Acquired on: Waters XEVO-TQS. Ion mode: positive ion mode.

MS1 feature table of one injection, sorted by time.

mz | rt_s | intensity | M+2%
612.221 | 7 | 1.2e7 | -
306.148 | 11 | 1.1e7 | -
687.107 | 11 | 9.8e6 | -
834.127 | 14 | 1.2e7 | -
335.143 | 15 | 1.2e7 | -
180.762 | 16 | 1.1e7 | -
609.213 | 17 | 1.1e7 | -
570.618 | 18 | 1.0e7 | -
388.587 | 21 | 1.1e7 | -
569.850 | 22 | 1.2e7 | -
91.091 | 23 | 1.2e7 | -
335.143 | 25 | 1.1e7 | -
362.729 | 26 | 1.1e7 | -
402.476 | 26 | 1.1e7 | -
91.155 | 29 | 1.2e7 | -
334.951 | 29 | 1.1e7 | -
460.465 | 42 | 1.2e7 | -
612.221 | 42 | 1.2e7 | -
542.007 | 42 | 1.1e7 | -
535.351 | 44 | 1.2e7 | -
536.183 | 46 | 1.2e7 | -
542.199 | 47 | 1.1e7 | -
487.923 | 50 | 1.3e7 | -
91.155 | 50 | 1.2e7 | -
335.207 | 50 | 1.1e7 | -
760.713 | 51 | 1.0e7 | -
346.152 | 53 | 1.1e7 | -
335.271 | 54 | 1.1e7 | -
570.554 | 55 | 1.2e7 | -
335.079 | 55 | 1.2e7 | -
686.915 | 55 | 1.2e7 | -
334.951 | 56 | 1.1e7 | -
760.841 | 58 | 1.1e7 | -
760.777 | 62 | 1.2e7 | -
834.127 | 62 | 1.1e7 | -
487.859 | 66 | 1.0e7 | -
90.835 | 68 | 1.3e7 | -
686.979 | 68 | 1.2e7 | -
388.587 | 68 | 1.1e7 | -
91.027 | 69 | 1.2e7 | -
306.213 | 69 | 1.1e7 | -
834.191 | 70 | 1.2e7 | -
306.148 | 70 | 1.1e7 | -
306.021 | 71 | 1.1e7 | -
488.051 | 73 | 1.1e7 | -
535.351 | 74 | 1.2e7 | -
305.701 | 74 | 1.1e7 | -
488.179 | 74 | 1.0e7 | -
760.841 | 75 | 1.2e7 | -
362.729 | 75 | 1.2e7 | -
335.207 | 75 | 1.1e7 | -
760.649 | 77 | 1.2e7 | -
401.708 | 77 | 1.2e7 | -
335.079 | 77 | 1.1e7 | -
345.896 | 77 | 1.1e7 | -
267.681 | 78 | 1.2e7 | -
570.618 | 78 | 9.9e6 | -
334.823 | 81 | 1.1e7 | -
569.850 | 83 | 1.1e7 | -
612.221 | 85 | 1.1e7 | -
90.835 | 87 | 1.2e7 | -
609.213 | 87 | 9.9e6 | -
686.851 | 88 | 1.2e7 | -
335.079 | 88 | 1.2e7 | -
335.015 | 88 | 1.0e7 | -
687.043 | 89 | 1.1e7 | -
335.143 | 90 | 1.2e7 | -
335.271 | 90 | 1.1e7 | -
488.307 | 91 | 1.1e7 | -
335.207 | 91 | 1.0e7 | -
535.351 | 94 | 1.2e7 | -
834.191 | 94 | 1.1e7 | -
536.183 | 94 | 1.1e7 | -
305.701 | 94 | 1.0e7 | -
516.597 | 95 | 1.1e7 | -
542.135 | 97 | 9.6e6 | -
760.905 | 98 | 1.2e7 | -
91.155 | 98 | 1.1e7 | -
686.851 | 99 | 1.2e7 | -
346.216 | 99 | 1.1e7 | -
346.152 | 101 | 1.2e7 | -
460.465 | 101 | 1.1e7 | -
834.127 | 102 | 1.1e7 | -
306.213 | 103 | 1.1e7 | -
90.771 | 107 | 1.1e7 | -
139.479 | 108 | 1.2e7 | -
90.707 | 110 | 1.1e7 | -
834.191 | 111 | 1.0e7 | -
760.649 | 112 | 1.2e7 | -
487.795 | 113 | 1.2e7 | -
305.956 | 113 | 1.1e7 | -
306.213 | 113 | 1.0e7 | -
305.701 | 113 | 1.0e7 | -
335.335 | 114 | 9.5e6 | -
401.708 | 116 | 9.3e6 | -
542.263 | 117 | 1.1e7 | -
687.043 | 117 | 9.9e6 | -
760.969 | 119 | 1.0e7 | -
542.135 | 119 | 1.0e7 | -
91.219 | 121 | 1.0e7 | -
